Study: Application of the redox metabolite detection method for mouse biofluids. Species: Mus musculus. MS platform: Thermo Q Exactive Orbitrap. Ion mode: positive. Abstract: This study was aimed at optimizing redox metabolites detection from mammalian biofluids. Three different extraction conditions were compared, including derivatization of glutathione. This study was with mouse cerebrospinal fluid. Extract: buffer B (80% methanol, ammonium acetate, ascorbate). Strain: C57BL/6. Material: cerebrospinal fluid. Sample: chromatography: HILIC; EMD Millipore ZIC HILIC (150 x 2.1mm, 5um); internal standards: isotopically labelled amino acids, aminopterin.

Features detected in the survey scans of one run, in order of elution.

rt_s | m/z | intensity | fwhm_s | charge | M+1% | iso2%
524 | 708.486 | 3.1e4 | 66 | - | - | -
524 | 614.482 | 3.0e4 | 41 | - | - | -
524 | 251.070 | 3.0e4 | 87 | - | - | -
524 | 126.091 | 2.1e4 | 12 | - | - | -
524 | 124.073 | 2.1e4 | 14 | - | - | -
524 | 170.129 | 1.8e4 | 11 | - | - | -
526 | 406.985 | 3.4e4 | 33 | - | - | -
526 | 163.112 | 2.4e4 | 14 | - | - | -
526 | 200.040 | 2.2e4 | 12 | - | - | -
526 | 364.984 | 2.0e4 | 11 | - | - | -
526 | 127.050 | 1.9e4 | 15 | - | - | -
527 | 159.014 | 5.0e4 | 15 | - | - | -
527 | 339.059 | 3.3e4 | 21 | - | - | -
527 | 464.143 | 3.1e4 | 77 | - | - | -
527 | 203.223 | 3.0e4 | 51 | - | - | -
527 | 209.052 | 3.0e4 | 14 | - | - | -
527 | 196.105 | 2.3e4 | 24 | - | - | -
527 | 417.039 | 2.2e4 | 86 | - | - | -
527 | 339.131 | 2.2e4 | 8 | - | - | -
527 | 225.022 | 1.9e4 | 9 | - | - | -
529 | 146.980 | 7.4e4 | 130 | - | - | -
529 | 186.066 | 6.7e4 | 11 | - | - | -
529 | 165.082 | 5.0e4 | 20 | - | - | -
529 | 157.074 | 4.3e4 | 14 | - | - | -
529 | 106.086 | 4.0e4 | 48 | - | - | -
529 | 117.076 | 3.8e4 | 18 | - | - | -
529 | 425.287 | 3.8e4 | 24 | - | - | -
529 | 230.999 | 3.8e4 | 14 | - | - | -
529 | 549.412 | 3.7e4 | 33 | - | - | -
529 | 335.094 | 3.6e4 | 26 | - | - | -
529 | 186.073 | 3.3e4 | 9 | - | - | -
529 | 413.265 | 2.7e4 | 42 | - | - | -
529 | 413.083 | 2.5e4 | 20 | - | - | -
529 | 225.034 | 2.3e4 | 27 | - | - | -
529 | 202.960 | 2.3e4 | 26 | - | - | -
529 | 252.980 | 2.2e4 | 9 | - | - | -
529 | 137.096 | 2.1e4 | 11 | - | - | -
529 | 116.070 | 1.9e4 | 17 | - | - | -
529 | 665.465 | 1.9e4 | 15 | - | - | -
529 | 157.084 | 1.8e4 | 12 | - | - | -
529 | 166.071 | 1.7e4 | 12 | - | - | -
530 | 181.028 | 5.8e4 | 24 | - | - | -
530 | 203.044 | 4.9e4 | 14 | - | - | -
530 | 165.001 | 4.7e4 | 29 | - | - | -
530 | 165.081 | 4.5e4 | 20 | - | - | -
530 | 301.074 | 3.2e4 | 38 | - | - | -
530 | 185.117 | 2.9e4 | 210 | - | - | -
530 | 125.037 | 2.9e4 | 32 | - | - | -
530 | 759.220 | 2.7e4 | 110 | - | - | -
530 | 239.127 | 2.6e4 | 14 | - | - | -
530 | 222.005 | 2.5e4 | 30 | - | - | -
530 | 275.163 | 2.3e4 | 14 | - | - | -
530 | 215.164 | 2.1e4 | 11 | - | - | -
530 | 419.079 | 2.1e4 | 11 | - | - | -
530 | 169.170 | 2.0e4 | 17 | - | - | -
530 | 201.087 | 1.8e4 | 20 | - | - | -
530 | 194.032 | 1.7e4 | 11 | - | - | -
532 | 140.002 | 6.4e4 | 39 | - | - | -
532 | 167.092 | 3.7e4 | 15 | - | - | -
532 | 101.060 | 3.3e4 | 83 | - | - | -
532 | 539.163 | 2.6e4 | 33 | - | - | -
532 | 189.148 | 2.4e4 | 51 | - | - | -
532 | 268.190 | 2.1e4 | 63 | - | - | -
532 | 254.994 | 2.0e4 | 17 | - | - | -
532 | 509.071 | 1.9e4 | 12 | - | - | -
532 | 220.971 | 1.9e4 | 20 | - | - | -
532 | 131.118 | 1.6e4 | 14 | - | - | -
533 | 213.048 | 4.2e4 | 21 | - | - | -
533 | 132.085 | 4.0e4 | 12 | - | - | -
533 | 522.384 | 3.8e4 | 30 | - | - | -
533 | 217.107 | 3.2e4 | 56 | - | - | -
533 | 154.134 | 3.1e4 | 54 | - | - | -
533 | 200.023 | 3.0e4 | 32 | - | - | -
533 | 143.019 | 2.6e4 | 26 | - | - | -
533 | 400.305 | 2.5e4 | 17 | - | - | -
533 | 225.196 | 2.4e4 | 56 | - | - | -
535 | 232.042 | 4.6e4 | 33 | - | - | -
535 | 184.045 | 4.0e4 | 29 | - | - | -
535 | 372.065 | 2.0e4 | 8 | - | - | -
535 | 129.091 | 1.7e4 | 18 | - | - | -
536 | 280.091 | 5.2e4 | 15 | - | - | -
536 | 124.024 | 4.0e4 | 26 | - | - | -
536 | 150.027 | 3.5e4 | 95 | - | - | -
536 | 158.996 | 3.0e4 | 23 | - | - | -
536 | 124.041 | 2.3e4 | 21 | - | - | -
536 | 164.136 | 2.2e4 | 24 | - | - | -
536 | 145.049 | 2.2e4 | 35 | - | - | -
536 | 537.354 | 1.9e4 | 14 | - | - | -
538 | 435.057 | 8.0e4 | 21 | - | - | -
538 | 261.120 | 7.6e4 | 33 | - | - | -
538 | 198.097 | 6.2e4 | 44 | - | - | -
538 | 281.029 | 6.2e4 | 11 | - | - | -
538 | 434.027 | 5.5e4 | 18 | - | - | -
538 | 403.013 | 5.2e4 | 24 | - | - | -
538 | 263.146 | 4.0e4 | 9 | - | - | -
538 | 399.080 | 3.7e4 | 27 | - | - | -
538 | 398.058 | 3.3e4 | 32 | - | - | -
538 | 142.035 | 3.1e4 | 30 | - | - | -
538 | 448.349 | 2.6e4 | 73 | - | - | -
538 | 98.975 | 2.4e4 | 35 | - | - | -
